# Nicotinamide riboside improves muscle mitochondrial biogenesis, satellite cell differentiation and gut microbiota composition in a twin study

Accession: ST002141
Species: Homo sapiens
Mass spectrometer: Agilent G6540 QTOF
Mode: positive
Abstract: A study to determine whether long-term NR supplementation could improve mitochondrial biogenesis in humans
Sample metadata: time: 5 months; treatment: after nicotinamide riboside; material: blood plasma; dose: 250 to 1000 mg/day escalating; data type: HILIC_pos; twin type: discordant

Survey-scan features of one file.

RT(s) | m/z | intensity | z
27 | 581.240 | 6.8e3 | -
27 | 888.445 | 6.3e3 | -
27 | 450.234 | 6.1e3 | -
27 | 583.255 | 5.9e3 | -
27 | 557.454 | 5.5e3 | -
27 | 99.044 | 5.3e3 | -
27 | 560.470 | 5.3e3 | -
27 | 551.271 | 5.3e3 | -
27 | 694.330 | 5.1e3 | -
27 | 712.339 | 5.1e3 | -
27 | 572.316 | 4.8e3 | -
27 | 430.244 | 4.6e3 | -
27 | 475.298 | 4.1e3 | 1
27 | 641.545 | 3.6e3 | -
27 | 549.450 | 3.6e3 | -
27 | 397.236 | 3.6e3 | -
27 | 589.446 | 3.5e3 | -
27 | 401.268 | 3.4e3 | -
27 | 312.157 | 3.4e3 | -
27 | 523.435 | 3.3e3 | -
27 | 870.434 | 3.2e3 | -
27 | 315.253 | 3.0e3 | -
27 | 611.496 | 2.9e3 | -
27 | 547.433 | 2.8e3 | -
27 | 718.401 | 2.6e3 | -
27 | 607.458 | 2.5e3 | -
27 | 192.139 | 2.5e3 | -
28 | 320.171 | 8.1e4 | 1
28 | 286.144 | 3.8e4 | -
28 | 521.420 | 1.1e4 | 1
28 | 326.306 | 1.0e4 | -
28 | 468.389 | 9.7e3 | 1
28 | 424.363 | 9.6e3 | 1
28 | 295.227 | 9.1e3 | -
28 | 556.297 | 7.5e3 | -
28 | 300.289 | 6.4e3 | -
28 | 698.359 | 6.0e3 | -
28 | 617.476 | 5.6e3 | 1
28 | 496.275 | 5.5e3 | -
28 | 519.407 | 4.1e3 | -
28 | 540.300 | 3.9e3 | -
28 | 633.451 | 3.8e3 | -
28 | 639.531 | 3.8e3 | -
28 | 313.238 | 3.5e3 | -
28 | 225.185 | 3.3e3 | -
28 | 539.430 | 3.1e3 | -
28 | 541.293 | 2.9e3 | -
28 | 303.145 | 2.8e3 | -
28 | 277.216 | 2.4e3 | -
29 | 415.212 | 2.2e4 | -
29 | 183.078 | 1.2e4 | -
29 | 315.135 | 8.6e3 | -
29 | 471.379 | 7.7e3 | -
29 | 512.415 | 7.4e3 | 1
29 | 239.129 | 6.5e3 | -
29 | 556.442 | 6.0e3 | -
29 | 672.379 | 4.8e3 | -
29 | 163.075 | 4.4e3 | -
29 | 600.469 | 3.1e3 | 1
29 | 417.338 | 3.1e3 | -
29 | 387.194 | 2.6e5 | 1
29 | 431.231 | 4.2e4 | 1
29 | 207.159 | 3.3e4 | -
29 | 431.316 | 2.3e4 | 1
29 | 200.165 | 1.6e4 | 1
29 | 445.247 | 8.5e3 | -
29 | 224.185 | 5.6e3 | -
29 | 109.101 | 4.6e3 | -
29 | 331.130 | 4.5e3 | -
29 | 804.457 | 3.9e3 | -
29 | 73.064 | 3.8e3 | -
29 | 198.149 | 3.6e3 | -
29 | 752.375 | 3.0e3 | -
29 | 848.484 | 2.9e3 | -
29 | 448.221 | 2.7e3 | -
29 | 437.373 | 2.4e3 | -
30 | 182.058 | 1.9e4 | -
30 | 165.031 | 1.1e4 | -
30 | 338.181 | 9.6e3 | 1
30 | 406.208 | 5.2e3 | -
30 | 470.260 | 4.1e3 | -
31 | 514.286 | 1.1e5 | 1
31 | 249.134 | 4.0e4 | 1
31 | 655.316 | 1.8e4 | 1
31 | 287.148 | 1.1e4 | -
31 | 762.413 | 7.7e3 | -
31 | 136.112 | 6.3e3 | 1
31 | 512.271 | 3.3e3 | 1
31 | 397.310 | 3.1e3 | -
31 | 593.332 | 2.6e3 | -
31 | 536.270 | 2.4e3 | -
31 | 266.161 | 3.9e4 | 1
31 | 251.186 | 3.3e3 | -
32 | 336.183 | 1.3e4 | -
32 | 301.119 | 3.4e3 | -
32 | 284.331 | 3.1e3 | -
32 | 433.330 | 2.5e3 | -
32 | 211.145 | 6.3e3 | -
32 | 240.145 | 5.0e3 | -
32 | 396.223 | 5.0e3 | -
32 | 440.408 | 2.8e3 | -
33 | 195.088 | 2.6e5 | 1
33 | 289.119 | 5.0e3 | -
33 | 125.107 | 2.7e3 | -
33 | 582.279 | 2.5e3 | -
34 | 198.053 | 4.2e4 | -
34 | 370.208 | 7.1e3 | -
34 | 197.129 | 6.2e3 | -
34 | 597.363 | 7.0e3 | 1
34 | 595.348 | 5.5e3 | -
35 | 436.235 | 2.3e6 | 1
35 | 480.272 | 1.3e5 | -
35 | 418.224 | 7.9e4 | 1
35 | 481.282 | 4.5e4 | 1
35 | 408.228 | 4.1e4 | 1
35 | 207.092 | 3.8e4 | 1
35 | 235.098 | 3.3e4 | 1
35 | 306.172 | 2.7e4 | 1
35 | 474.190 | 2.5e4 | 1
35 | 352.177 | 2.4e4 | 1
35 | 291.149 | 2.1e4 | 1
35 | 458.216 | 1.9e4 | 1
35 | 467.277 | 1.6e4 | 1
35 | 494.287 | 1.5e4 | 1
35 | 180.081 | 5.9e3 | -
35 | 178.077 | 5.8e3 | -
35 | 190.065 | 3.2e3 | -
35 | 362.223 | 3.2e3 | -
35 | 206.084 | 2.7e3 | -
35 | 114.091 | 2.4e6 | 1
35 | 227.176 | 2.5e5 | -
35 | 498.156 | 9.0e3 | -
35 | 79.054 | 5.5e3 | -
35 | 500.154 | 4.9e3 | 1
35 | 96.081 | 4.5e3 | -
35 | 69.070 | 4.2e3 | -
36 | 434.218 | 6.8e3 | -
36 | 210.222 | 4.7e3 | -
36 | 776.538 | 3.1e3 | 1
37 | 583.256 | 1.6e4 | -
37 | 158.118 | 4.3e3 | -
37 | 284.171 | 1.2e4 | -
37 | 267.144 | 1.2e4 | -
37 | 333.145 | 1.0e4 | 1
37 | 228.196 | 6.0e3 | -
37 | 132.102 | 3.1e3 | -
38 | 460.276 | 2.0e4 | 1
38 | 584.263 | 2.0e4 | -
38 | 585.269 | 1.8e4 | 1
38 | 665.245 | 1.7e4 | 1
38 | 144.102 | 1.5e4 | -
38 | 166.159 | 1.0e4 | -
38 | 144.982 | 6.5e3 | -
38 | 144.175 | 6.0e3 | -
38 | 538.482 | 4.4e3 | -
38 | 900.681 | 3.2e3 | 1
38 | 902.699 | 3.2e3 | 1
38 | 146.980 | 3.0e3 | -
38 | 184.206 | 2.7e3 | -
38 | 103.955 | 2.4e3 | -
39 | 100.076 | 3.5e4 | -
39 | 181.072 | 2.7e4 | 1
39 | 874.667 | 1.2e4 | 1
39 | 876.681 | 1.0e4 | 1
39 | 228.232 | 9.5e3 | -
39 | 872.651 | 7.6e3 | 1
39 | 878.696 | 5.5e3 | 1
39 | 878.569 | 3.8e3 | -
40 | 818.607 | 2.7e5 | 1
40 | 790.576 | 1.3e5 | 1
40 | 816.591 | 4.5e4 | 1
40 | 854.569 | 3.2e4 | 1
40 | 848.649 | 2.2e4 | -
40 | 856.582 | 2.0e4 | 1
40 | 850.666 | 1.5e4 | 1
40 | 860.615 | 1.5e4 | 1
40 | 847.638 | 1.1e4 | -
40 | 844.620 | 1.0e4 | 1
40 | 862.630 | 1.0e4 | 1
40 | 858.598 | 8.8e3 | 1
40 | 880.583 | 2.8e3 | -
40 | 834.602 | 1.2e6 | 1
40 | 794.606 | 4.7e5 | 1
40 | 832.587 | 4.0e5 | 1
40 | 792.591 | 3.0e5 | 1
40 | 766.576 | 2.6e5 | 1
40 | 768.590 | 2.0e5 | 1
40 | 830.570 | 5.9e4 | 1
40 | 130.159 | 4.8e4 | -
40 | 765.562 | 2.0e4 | -
40 | 828.552 | 7.1e3 | 1
40 | 170.154 | 4.3e3 | -
41 | 806.571 | 3.9e6 | 1
41 | 808.584 | 1.6e6 | 1
41 | 810.601 | 9.3e5 | 1
41 | 1588.135 | 1.3e5 | 1
41 | 804.555 | 1.0e5 | 1
41 | 1576.163 | 1.7e4 | 1
41 | 1550.149 | 1.1e4 | 1
42 | 782.571 | 1.9e6 | 1
